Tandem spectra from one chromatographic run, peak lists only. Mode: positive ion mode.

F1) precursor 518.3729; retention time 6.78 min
LARGE (> 25 %): [361.1842, 417.2487]
SMALL (≤ 25 %): [188.0522, 249.0528, 305.1190, 306.1212, 362.1874, 418.2519, 473.3127, 474.3194, 518.3736]

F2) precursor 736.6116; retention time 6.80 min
LARGE (> 25 %): [474.3752, 736.6111]
SMALL (≤ 25 %): [144.0789, 236.1349, 237.1364, 456.3646, 457.3682, 461.1996, 475.3775, 476.3815, 480.3634, 481.3647, 498.3756, 499.3792, 575.4982, 733.5500, 734.5516]

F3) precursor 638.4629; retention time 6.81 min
LARGE (> 25 %): [468.2910, 469.2945, 638.4605]
SMALL (≤ 25 %): [155.0509, 294.1954, 296.2100, 308.2135, 324.2455, 336.2465, 354.2525, 357.1904, 362.2193, 408.2688, 450.2816, 618.4337, 635.4061, 635.4875, 636.4539]

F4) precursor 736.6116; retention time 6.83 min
LARGE (> 25 %): [474.3758, 736.6107]
SMALL (≤ 25 %): [144.0797, 162.0918, 236.1346, 237.1374, 456.3644, 457.3649, 475.3783, 476.3852, 480.3656, 481.3687, 498.3767, 499.3800, 500.3800, 733.5480, 734.5474]

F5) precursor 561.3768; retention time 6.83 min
LARGE (> 25 %): [319.1787, 483.3427, 484.3448]
SMALL (≤ 25 %): [95.0590, 109.0742, 301.1657, 320.1844, 333.1940, 334.1920, 347.1771, 379.2004, 380.2057, 455.3509, 485.3438, 501.3578, 529.3484, 540.4009, 559.5106]

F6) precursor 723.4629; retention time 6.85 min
LARGE (> 25 %): [289.2042, 345.2335, 625.4810, 626.4832]
SMALL (≤ 25 %): [95.0589, 165.1075, 191.1227, 261.2061, 290.2073, 291.2166, 337.2628, 346.2374, 363.2454, 460.3549, 461.2238, 600.5073, 622.4896, 623.4897]

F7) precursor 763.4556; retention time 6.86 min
LARGE (> 25 %): [575.5010, 576.5051, 647.4655, 648.4685, 718.5757, 745.4444, 746.4473]
SMALL (≤ 25 %): [120.9411, 289.2039, 345.2357, 498.3723, 623.3542, 625.4858, 626.4816, 649.4674, 719.5833, 760.6077, 761.6119]

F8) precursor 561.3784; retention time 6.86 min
LARGE (> 25 %): [319.1800, 333.1957, 379.2018, 483.3448, 484.3472, 501.3515]
SMALL (≤ 25 %): [273.1720, 301.1672, 305.2007, 320.1835, 321.1983, 347.1771, 380.2081, 455.3412, 502.3598, 529.3502, 559.3875, 559.5208]

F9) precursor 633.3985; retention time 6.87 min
LARGE (> 25 %): [296.2092, 405.2223, 463.2276, 468.2931, 574.4154, 618.4360, 630.4427, 631.3828, 631.4538, 633.4005]
SMALL (≤ 25 %): [124.0592, 282.1968, 294.1949, 336.2502, 349.2484, 499.3743, 576.4331, 619.4368]

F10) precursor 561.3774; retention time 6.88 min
LARGE (> 25 %): [319.1798, 333.1962, 483.3430, 484.3463]
SMALL (≤ 25 %): [273.1721, 275.1853, 301.1702, 305.2013, 320.1837, 321.1960, 334.2013, 347.1752, 379.2023, 455.3501, 485.3542, 501.3585, 529.3492, 559.5156]

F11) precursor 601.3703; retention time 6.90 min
LARGE (> 25 %): [95.0573, 138.0329, 184.8714, 239.0751, 432.2344, 529.3667, 530.3798, 583.3626, 584.3464, 585.4147, 599.4036, 599.4536]
SMALL (≤ 25 %): [195.0858, 317.1805, 341.2053, 414.3188, 541.3899, 586.4321]

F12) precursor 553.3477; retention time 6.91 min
LARGE (> 25 %): [550.6239, 551.3523, 553.3494]
SMALL (≤ 25 %): [101.0456, 175.0158, 186.0592, 234.2052, 313.1695, 339.2741, 535.3356, 536.4478, 537.4264, 551.2772, 551.6290]

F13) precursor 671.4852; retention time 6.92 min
LARGE (> 25 %): [671.4855]
SMALL (≤ 25 %): [239.2206, 313.2576, 333.1932, 335.2090, 336.2093, 337.2664, 339.2754, 391.2411, 571.4738, 572.4720, 575.5015, 576.5031, 636.4643, 657.4380, 668.4918, 669.4111, 669.4673]

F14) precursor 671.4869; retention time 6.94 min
LARGE (> 25 %): [671.4860]
SMALL (≤ 25 %): [123.0901, 154.9863, 333.1911, 335.2095, 336.2111, 337.2692, 391.2385, 392.2400, 437.1826, 497.4295, 571.4711, 572.4757, 575.5024, 576.5063, 633.4001, 669.4075, 669.4686]

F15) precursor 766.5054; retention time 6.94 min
LARGE (> 25 %): [289.2053, 345.2328, 625.4829, 626.4868]
SMALL (≤ 25 %): [290.2109, 306.2703, 327.2247, 337.2647, 346.2382, 583.3618, 584.3627, 627.4856, 647.4683, 648.4645, 719.5762, 763.5602, 763.6270, 764.5673]

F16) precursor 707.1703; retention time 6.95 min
LARGE (> 25 %): [593.4520, 705.5253, 707.1733]
SMALL (≤ 25 %): [109.0736, 358.0609, 367.2335, 382.2906, 467.3661, 541.3754, 551.3196, 563.5029, 564.5057, 571.4686, 611.4639, 613.4801, 691.4322, 704.5238, 705.4172]

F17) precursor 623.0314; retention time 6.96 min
LARGE (> 25 %): [477.9868, 540.0037, 623.0327]
SMALL (≤ 25 %): [331.9458, 351.9522, 353.9471, 373.9575, 393.9639, 413.9699, 415.9677, 455.9825, 457.9819, 475.9904, 541.0058, 558.0174, 559.0188]

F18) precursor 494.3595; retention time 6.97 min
LARGE (> 25 %): [494.3613]
SMALL (≤ 25 %): [83.0540, 95.0572, 216.0876, 218.0606, 260.1168, 274.1303, 280.2484, 294.1903, 337.2641, 368.2116, 369.2182, 370.2293, 371.2298, 424.2798, 425.2811, 476.3456, 477.3501]

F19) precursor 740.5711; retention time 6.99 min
LARGE (> 25 %): [260.2237, 542.4907, 737.6154]
SMALL (≤ 25 %): [236.1341, 243.1959, 261.2267, 278.2352, 300.2785, 396.3395, 474.3745, 475.3793, 543.4954, 544.5044, 560.5016, 561.5057, 722.5592, 736.6117, 738.6158]

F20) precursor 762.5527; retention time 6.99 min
LARGE (> 25 %): [762.5526]
SMALL (≤ 25 %): [345.2320, 480.2898, 539.3112, 575.5018, 576.5136, 625.4859, 626.4846, 672.5243, 718.5702, 749.4731, 759.5981, 760.6066]

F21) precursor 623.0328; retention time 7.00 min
LARGE (> 25 %): [477.9864, 540.0040, 558.0151, 623.0317]
SMALL (≤ 25 %): [269.9236, 289.9320, 331.9476, 351.9496, 353.9431, 373.9561, 393.9647, 395.9615, 413.9708, 415.9661, 455.9841, 475.9921, 541.0054, 559.0234]

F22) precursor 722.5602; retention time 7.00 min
LARGE (> 25 %): [260.2232]
SMALL (≤ 25 %): [120.9417, 243.1971, 261.2269, 278.2357, 289.2090, 300.2784, 396.3372, 460.3604, 542.4916, 543.4892, 544.5068, 599.5063, 621.4865, 622.4875, 627.4557, 719.4711, 720.4693]

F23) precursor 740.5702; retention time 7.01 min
LARGE (> 25 %): [260.2235, 737.6151]
SMALL (≤ 25 %): [236.1338, 243.1960, 261.2264, 278.2360, 300.2784, 396.3401, 474.3747, 475.3781, 498.3781, 499.3795, 542.4914, 543.4962, 544.5063, 560.5018, 736.6132, 738.6180]

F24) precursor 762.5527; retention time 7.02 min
LARGE (> 25 %): [762.5533]
SMALL (≤ 25 %): [263.2195, 289.2028, 345.2325, 498.3754, 500.3904, 575.5033, 576.5075, 601.5168, 625.4830, 671.5216, 672.5258, 718.5742, 719.5791, 759.4500, 759.5941, 760.4464, 760.6102]

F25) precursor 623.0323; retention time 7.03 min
LARGE (> 25 %): [477.9856, 540.0041, 623.0318]
SMALL (≤ 25 %): [289.9301, 291.9291, 331.9427, 351.9509, 353.9496, 393.9629, 395.9578, 413.9715, 415.9681, 455.9828, 457.9785, 475.9893, 478.9824, 541.0063, 558.0148]

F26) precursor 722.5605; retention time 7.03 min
LARGE (> 25 %): [460.3552, 599.5043, 600.5034, 621.4857, 622.4911, 719.4620, 720.4632]
SMALL (≤ 25 %): [245.2113, 260.2234, 439.2148, 457.2295, 461.3704, 542.4890, 601.5159, 623.4946, 627.4623, 628.4655, 629.4807]

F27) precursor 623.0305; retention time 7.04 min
LARGE (> 25 %): [477.9857, 540.0038, 558.0146, 623.0309]
SMALL (≤ 25 %): [269.9240, 289.9306, 291.9269, 331.9448, 351.9522, 373.9554, 393.9624, 413.9708, 415.9696, 455.9825, 475.9881, 478.9824, 541.0044, 620.4552]

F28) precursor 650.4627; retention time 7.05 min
LARGE (> 25 %): [618.4362, 619.4394]
SMALL (≤ 25 %): [183.1564, 293.1978, 294.1955, 294.2255, 295.1954, 296.2118, 322.2286, 337.1949, 504.3956, 558.4271, 600.4223, 620.4438, 647.4169, 647.4860, 648.4224, 650.4630]

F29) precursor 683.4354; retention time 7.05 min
LARGE (> 25 %): [369.2170, 680.4438, 683.4321]
SMALL (≤ 25 %): [199.0418, 337.1898, 347.2104, 351.2059, 370.2205, 422.2481, 457.2274, 510.3397, 511.3471, 632.4128, 665.4255, 666.4293, 680.5132, 681.4605, 681.5207]

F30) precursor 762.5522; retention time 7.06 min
LARGE (> 25 %): [575.5018, 576.5057, 625.4828, 672.5267, 718.5757, 759.5941, 760.6061, 762.5510]
SMALL (≤ 25 %): [345.2320, 498.3784, 499.3807, 500.3968, 577.5114, 671.5223, 673.5256, 749.4715, 759.4573, 760.4750]

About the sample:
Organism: Ramaria flavobrunnescens var. aromatica
Mass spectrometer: impact HD
Extract: methanol
Setting: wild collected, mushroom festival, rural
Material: mushroom fruiting body tissue
Study: Mount Pisgah Mushrooms 2019 Samples
Repository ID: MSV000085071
